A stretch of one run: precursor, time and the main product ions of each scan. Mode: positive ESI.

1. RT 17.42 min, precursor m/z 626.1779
strong (>30%): 355.070
medium (5-30%): 415.037 400.984 299.062 285.010 281.051 237.079 221.084 149.045
weak (<5%): 371.065 239.095 163.061

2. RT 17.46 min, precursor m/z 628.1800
strong (>30%): 357.068 356.071 355.070
medium (5-30%): 491.055 417.035 341.305 299.062 283.048 281.051 239.078 237.080 223.081 221.085
weak (<5%): 402.983 301.060 300.062 282.051 238.080 222.085 163.060 149.045

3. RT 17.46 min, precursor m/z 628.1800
strong (>30%): 578.981 357.117 355.116 341.338 237.093
medium (5-30%): 611.171 610.508 595.057 356.124 342.391 239.081 238.088
weak (<5%): 577.171 373.112

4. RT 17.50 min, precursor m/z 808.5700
strong (>30%): 183.947
medium (5-30%): 748.381 184.960
weak (<5%): 749.393 747.427 624.492 185.952

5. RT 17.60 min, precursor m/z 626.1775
strong (>30%): 355.070
medium (5-30%): 415.037 400.984 299.061 285.009 281.051 237.079 221.084 149.045
weak (<5%): 371.065 266.999 239.095 163.060

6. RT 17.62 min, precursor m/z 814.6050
strong (>30%): 502.329 184.073
medium (5-30%): 796.578 528.341 524.318 504.341 503.333 443.254 125.000
weak (<5%): 797.588 631.463 600.511 529.346 500.316 163.016

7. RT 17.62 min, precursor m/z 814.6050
strong (>30%): 756.554
medium (5-30%): 797.571 796.673 779.284 755.817 754.698 674.603 673.719 672.794 629.544 628.655 503.419 502.369 184.098
weak (<5%): 795.567 687.606 631.437 627.573 528.336

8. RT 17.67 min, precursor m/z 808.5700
strong (>30%): 748.448 183.984
medium (5-30%): 749.454 747.368 624.537 184.979
weak (<5%): 623.485 186.003

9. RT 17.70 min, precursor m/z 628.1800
strong (>30%): 357.068 356.071 355.070
medium (5-30%): 491.054 417.034 402.983 373.061 341.304 301.059 299.063 283.049 282.052 281.051 239.077 238.080 237.079 223.080 221.084 163.061 149.045
weak (<5%): 431.086 415.036 371.066 300.062 285.010 222.085

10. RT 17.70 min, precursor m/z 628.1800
strong (>30%): 610.901 578.935 357.007 356.050 354.993 341.235 237.013
medium (5-30%): 595.077 577.490 342.370 239.024 238.025
weak (<5%): 594.212 373.100

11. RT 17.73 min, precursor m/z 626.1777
strong (>30%): 355.070
medium (5-30%): 415.037 400.984 371.065 299.062 285.010 281.051 239.095 237.079 221.084 163.060 149.045
weak (<5%): 489.056 266.999

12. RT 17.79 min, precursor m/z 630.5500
strong (>30%): 357.009 345.216
medium (5-30%): 612.937 597.068 580.964 573.477 556.455 555.465 359.032 358.029 356.054 346.209 342.346 341.279 327.319 289.200 275.146 271.163 267.185 249.209 239.020 238.021 237.136 215.144 203.105 201.176 189.094 187.161 177.042 175.102 173.080 163.074 161.100 159.041 145.036 133.096

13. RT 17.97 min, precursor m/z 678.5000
strong (>30%): 537.460
medium (5-30%): 536.537 535.512

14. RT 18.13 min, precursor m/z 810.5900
strong (>30%): 184.073
medium (5-30%): 186.078 185.077
weak (<5%): 125.000

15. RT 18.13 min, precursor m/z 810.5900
strong (>30%): 183.996
medium (5-30%): 186.029 185.022

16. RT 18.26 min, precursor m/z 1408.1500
strong (>30%): 887.583 886.660 704.552 703.555
medium (5-30%): 888.580 886.045 705.541
weak (<5%): 718.559 717.542 686.558

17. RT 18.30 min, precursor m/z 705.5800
strong (>30%): 183.997
medium (5-30%): 687.568 686.501 185.999 185.000

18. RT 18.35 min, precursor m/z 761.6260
strong (>30%): 743.623 702.585 633.882 184.027
medium (5-30%): 754.502 744.551 732.628 726.598 719.483 703.495 701.883 635.435 634.547 621.596 620.810 610.051 599.432 578.458 531.314 526.379 523.225 520.359 519.346 504.423 503.400 478.245 477.334 462.664
weak (<5%): 725.805 713.133 696.469 695.507 637.416 581.522 551.330 282.125

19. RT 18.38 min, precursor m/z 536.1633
strong (>30%): 415.037 299.062 281.051 149.045
medium (5-30%): 359.029 344.976 341.018 326.966 223.064 221.084 167.055 147.066
weak (<5%): 355.070 239.095 225.043

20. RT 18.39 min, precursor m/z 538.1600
strong (>30%): 417.035 301.059 300.062 299.061 283.048 282.051 281.051 149.045
medium (5-30%): 505.104 416.038 415.036 361.026 359.028 346.974 345.976 344.976 343.016 342.018 341.018 328.963 326.964 225.057 223.066 221.084 167.055 151.041 150.044 147.066
weak (<5%): 360.029 357.067 327.967 239.095 224.064 222.086 169.052

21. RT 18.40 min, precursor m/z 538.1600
strong (>30%): 521.080 505.028
medium (5-30%): 520.449 282.974 282.024 280.984
weak (<5%): 504.162 300.980 298.971

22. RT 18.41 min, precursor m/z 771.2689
strong (>30%): 711.390 184.000
medium (5-30%): 712.442
weak (<5%): 184.977

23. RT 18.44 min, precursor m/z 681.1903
strong (>30%): 237.079
medium (5-30%): 355.070 311.098 299.062 281.051 225.043 221.084 181.071 163.060 149.045
weak (<5%): 239.095

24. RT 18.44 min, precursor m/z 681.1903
strong (>30%): 237.052
medium (5-30%): 459.119 385.056 311.070 206.983 162.997
weak (<5%): 355.060 223.074

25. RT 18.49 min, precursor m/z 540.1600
strong (>30%): 419.032 303.056 301.059 285.045 284.049 283.048 281.051 151.042 149.045
medium (5-30%): 507.103 418.034 417.034 363.023 361.026 348.971 347.975 346.973 345.012 344.017 343.014 330.960 329.962 328.963 302.059 300.062 299.061 282.051 241.091 225.060 223.080 221.085 169.051 167.055 150.043 149.062 147.065

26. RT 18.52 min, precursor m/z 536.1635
strong (>30%): 415.037 299.062 281.051 149.045
medium (5-30%): 359.029 344.976 341.018 326.966 223.064 221.084 167.056 147.066
weak (<5%): 503.108 239.095 225.043

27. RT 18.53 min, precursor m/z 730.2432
strong (>30%): 681.080
medium (5-30%): 237.101 184.008
weak (<5%): 711.599

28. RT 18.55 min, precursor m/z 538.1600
strong (>30%): 417.034 301.059 299.061 283.048 282.051 281.051 149.045
medium (5-30%): 505.103 416.037 415.036 361.026 359.029 346.973 345.974 344.975 343.015 342.018 341.016 328.963 326.963 300.061 225.060 223.065 221.085 167.055 151.041 150.044 147.065
weak (<5%): 327.964 239.096 224.061 222.085

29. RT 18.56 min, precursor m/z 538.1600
strong (>30%): 521.072 505.090
medium (5-30%): 283.072 281.081
weak (<5%): 301.044 282.138

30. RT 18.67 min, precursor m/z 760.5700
strong (>30%): 185.037 184.013
medium (5-30%): 701.502 185.990

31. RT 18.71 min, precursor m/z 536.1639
strong (>30%): 415.037 299.062 281.051 149.045
medium (5-30%): 359.029 344.976 341.017 326.966 225.043 223.064 221.084 167.055 147.066
weak (<5%): 355.070 239.095

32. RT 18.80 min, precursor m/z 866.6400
strong (>30%): 808.586
medium (5-30%): 831.281 817.192 815.930 505.266 504.343 445.048 357.108 355.037
weak (<5%): 830.143 807.323 577.184 520.061 503.098 447.124 431.153 430.126 429.034 371.042 356.215 341.051

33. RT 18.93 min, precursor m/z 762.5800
strong (>30%): 186.078 185.077 184.073
medium (5-30%): 187.081
weak (<5%): 125.000

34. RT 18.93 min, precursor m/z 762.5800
strong (>30%): 186.044 185.043 184.022
medium (5-30%): 187.029

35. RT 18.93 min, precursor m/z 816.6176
strong (>30%): 758.592
medium (5-30%): 799.526 757.791 675.398
weak (<5%): 526.248 183.987

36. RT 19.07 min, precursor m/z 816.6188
strong (>30%): 758.564
medium (5-30%): 757.579 688.174 675.628 674.677 504.369 503.279 502.341 184.076
weak (<5%): 799.430 664.255 633.424 505.439

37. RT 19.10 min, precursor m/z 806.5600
strong (>30%): 806.567 747.493 623.501 146.982
medium (5-30%): 601.519 184.073
weak (<5%): 465.237

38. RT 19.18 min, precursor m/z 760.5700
strong (>30%): 184.984 183.984
medium (5-30%): 185.968

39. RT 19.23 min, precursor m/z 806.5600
strong (>30%): 806.566 747.493 623.501 146.982
medium (5-30%): 601.519 184.073
weak (<5%): 465.237

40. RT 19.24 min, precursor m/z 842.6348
strong (>30%): 659.500 184.073 146.982
medium (5-30%): 783.496 780.806 769.764 759.942 755.645 685.465 649.258 637.521 590.110 513.228 509.098 502.328 467.852 453.525 435.051 392.096 380.230 328.674 134.912 99.024 92.886 90.039

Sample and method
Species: Homo sapiens
MS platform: LTQ Velos ETD
Material: blood plasma
Clinical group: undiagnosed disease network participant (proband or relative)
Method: LC-MS/MS lipidomics positive mode
Title: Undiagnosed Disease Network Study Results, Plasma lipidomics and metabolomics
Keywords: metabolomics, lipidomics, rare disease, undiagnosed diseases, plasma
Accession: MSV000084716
